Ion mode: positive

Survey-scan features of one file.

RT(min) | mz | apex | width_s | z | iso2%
0.79 | 700.627 | 9.9e1 | 2 | - | -
0.79 | 1218.404 | 8.6e1 | 2 | - | -
0.79 | 882.576 | 8.3e1 | 3 | - | -
0.79 | 358.835 | 8.3e1 | 3 | - | -
0.79 | 459.780 | 8.2e1 | 4 | - | -
0.79 | 1038.490 | 7.7e1 | 3 | - | -
0.79 | 1047.489 | 7.6e1 | 3 | - | -
0.79 | 1384.335 | 7.5e1 | 3 | - | -
0.79 | 1124.451 | 7.3e1 | 4 | - | -
0.79 | 998.518 | 6.8e1 | 3 | - | -
0.79 | 1173.423 | 6.4e1 | 2 | - | -
0.79 | 702.626 | 6.4e1 | 3 | - | -
0.79 | 1209.427 | 5.8e1 | 3 | - | -
0.79 | 210.883 | 5.7e1 | 3 | - | -
0.79 | 1378.335 | 5.6e1 | 2 | - | -
0.79 | 955.542 | 5.4e1 | 3 | - | -
0.79 | 458.765 | 1.3e3 | 3 | - | -
0.79 | 292.845 | 1.1e3 | 3 | - | -
0.79 | 122.921 | 1.0e3 | 3 | - | -
0.79 | 794.607 | 2.6e2 | 3 | - | -
0.79 | 291.853 | 1.5e2 | 3 | - | -
0.79 | 294.846 | 1.3e2 | 4 | - | -
0.79 | 1216.411 | 1.2e2 | 3 | - | -
0.79 | 954.518 | 6.8e1 | 4 | - | -
0.79 | 1008.505 | 6.0e1 | 3 | - | -
0.81 | 212.849 | 3.7e2 | 2 | - | -
0.82 | 185.033 | 4.7e2 | 2 | - | -
0.82 | 171.016 | 3.0e2 | 2 | - | -
0.83 | 184.074 | 1.4e2 | 3 | - | -
0.83 | 348.776 | 1.1e2 | 2 | - | -
0.84 | 305.135 | 8.0e1 | 3 | - | -
0.85 | 186.017 | 9.0e1 | 3 | - | -
0.85 | 148.057 | 5.8e2 | 3 | - | -
0.85 | 130.047 | 4.4e2 | 3 | 1 | -
0.85 | 102.055 | 1.3e2 | 3 | - | -
0.85 | 149.065 | 5.6e1 | 3 | - | -
0.86 | 147.076 | 2.3e2 | 4 | - | -
0.86 | 104.070 | 1.3e2 | 2 | - | -
0.88 | 219.026 | 1.5e2 | 4 | - | -
0.89 | 455.112 | 5.3e2 | 3 | - | -
